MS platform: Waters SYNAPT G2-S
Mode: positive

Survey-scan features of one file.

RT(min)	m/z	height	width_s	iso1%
23.17	465.777	1.8e2	31	-
23.25	309.862	6.9e2	56	-
23.25	269.872	5.5e2	28	-
23.25	264.863	4.7e2	51	-
23.25	375.816	4.4e2	87	-
23.25	417.812	3.5e2	36	-
23.25	244.909	2.9e2	33	-
23.25	262.922	2.8e2	71	-
23.25	464.775	2.4e2	31	-
23.25	345.859	2.2e2	25	-
23.31	328.877	7.7e2	25	-
23.31	269.909	5.9e2	68	-
23.31	209.932	5.1e2	28	-
23.31	218.865	4.7e2	56	-
23.31	348.884	4.3e2	84	-
23.31	492.774	2.5e2	87	-
23.31	464.746	2.4e2	21	-
23.31	367.802	2.2e2	105	-
23.39	407.819	6.8e2	72	-
23.39	325.840	4.5e2	20	-
23.39	341.830	4.4e2	25	-
23.39	235.169	4.2e2	35	-
23.39	229.141	4.0e2	79	-
23.39	370.837	3.7e2	68	-
23.39	429.770	3.1e2	44	-
23.39	312.840	2.7e2	159	-
23.39	358.844	2.1e2	31	-
23.39	277.870	1.8e2	20	-
23.44	181.932	7.2e2	72	-
23.44	439.789	5.6e2	95	-
23.44	399.792	5.4e2	48	-
23.44	257.144	3.8e2	36	-
23.44	252.903	3.4e2	48	-
23.44	199.181	3.1e2	112	-
23.44	242.890	2.9e2	28	-
23.44	454.790	2.7e2	48	-
23.44	386.845	2.6e2	48	-
23.44	386.801	2.4e2	28	-
23.44	153.912	1.9e2	28	-
23.50	329.843	8.0e2	112	-
23.50	260.887	4.6e2	25	-
23.50	403.804	3.8e2	64	-
23.50	235.872	3.6e2	92	-
23.50	266.915	3.3e2	40	-
23.50	192.938	3.2e2	48	-
23.50	178.122	3.0e2	36	-
23.50	405.847	2.7e2	71	-
23.50	427.786	2.5e2	36	-
23.50	355.806	1.8e2	16	-
23.58	236.936	5.3e2	40	-
23.58	391.812	4.1e2	52	-
23.58	234.898	3.7e2	41	-
23.58	357.807	3.2e2	132	-
23.58	401.773	2.6e2	31	-
23.58	217.106	2.1e2	36	-
23.64	185.885	4.4e2	64	-
23.64	328.872	4.1e2	16	-
23.64	368.837	3.7e2	53	-
23.64	280.872	3.0e2	36	-
23.64	351.834	2.4e2	64	-
23.64	341.835	2.3e2	25	-
23.64	382.830	2.2e2	28	-
23.64	230.927	2.1e2	36	-
23.64	381.078	2.1e2	25	-
23.72	258.885	6.6e2	44	-
23.72	335.867	5.6e2	25	-
23.72	269.875	4.5e2	28	-
23.72	261.857	3.1e2	61	-
23.72	353.837	2.6e2	36	-
23.72	292.857	2.3e2	53	-
23.72	283.886	1.8e2	31	-
23.77	411.760	3.0e2	56	-
23.85	308.864	6.2e2	51	-
23.85	412.797	4.9e2	148	-
23.85	362.927	4.6e2	44	-
23.85	347.813	4.2e2	31	-
23.85	474.769	4.0e2	95	-
23.85	235.168	3.9e2	59	-
23.85	309.851	3.7e2	56	-
23.85	299.834	2.6e2	92	-
23.85	414.764	2.3e2	36	-
23.85	208.912	2.0e2	48	-
23.91	179.914	7.2e2	56	-
23.91	234.867	4.9e2	31	-
23.91	367.840	3.8e2	44	-
23.91	297.832	3.3e2	44	-
23.91	389.805	3.1e2	76	-
23.91	270.899	3.1e2	28	-
23.91	232.888	2.5e2	41	-
23.91	297.841	2.5e2	23	-
23.91	370.052	2.2e2	36	-
23.91	316.868	2.0e2	25	-
23.97	227.884	6.0e2	125	-
23.97	336.860	4.8e2	56	-
23.97	331.849	4.1e2	28	-
23.97	264.900	3.3e2	92	-
23.97	464.776	2.6e2	48	-
23.97	350.886	2.5e2	36	-
24.05	241.879	6.5e2	44	-
24.05	174.938	4.4e2	25	-
24.05	297.875	4.1e2	35	-
24.05	379.827	3.8e2	20	-
24.05	197.907	2.4e2	28	-
24.05	389.799	2.3e2	40	-
24.10	269.881	2.8e2	48	-
24.10	397.829	2.5e2	59	-
24.10	298.843	2.3e2	44	-
24.10	250.955	2.2e2	28	-
24.10	345.859	2.0e2	31	-
24.18	357.846	5.7e2	43	-
24.18	275.893	5.3e2	41	-
24.18	664.169	3.3e2	25	-
24.18	340.838	3.0e2	23	-
24.18	341.831	2.7e2	41	-
24.18	242.925	2.3e2	25	-
24.24	245.892	1.0e3	20	-
24.24	334.821	5.1e2	59	-
24.24	266.912	3.6e2	40	-
24.24	196.914	2.8e2	84	-
24.32	218.928	1.2e3	105	-
24.32	325.836	4.7e2	31	-
24.32	331.843	4.4e2	44	-
24.32	280.867	4.4e2	43	-
24.32	241.892	3.9e2	28	-
24.32	341.838	3.1e2	28	-
24.32	242.882	3.0e2	51	-
24.32	243.883	2.9e2	92	-
24.32	192.936	2.8e2	31	-
24.32	170.926	2.7e2	36	-
24.32	385.806	2.6e2	80	-
24.32	354.871	2.6e2	40	-
24.38	275.886	6.5e2	12	-
24.38	338.859	3.2e2	36	-
24.38	348.882	3.0e2	28	-
24.38	242.890	2.9e2	36	-
24.38	166.932	2.4e2	44	-
24.38	475.808	2.3e2	48	-
24.38	439.796	2.2e2	44	-
24.38	469.757	2.2e2	36	-
24.38	279.834	2.1e2	31	-
24.38	248.902	1.9e2	33	-
24.43	386.839	3.4e2	84	-
24.51	286.883	3.4e2	53	-
24.51	489.739	2.1e2	49	-
24.57	407.815	5.7e2	51	-
24.57	219.934	4.4e2	56	-
24.57	224.126	3.1e2	61	-
24.65	357.806	3.1e2	44	-
24.65	202.894	3.1e2	72	-
24.65	395.831	1.8e2	33	-
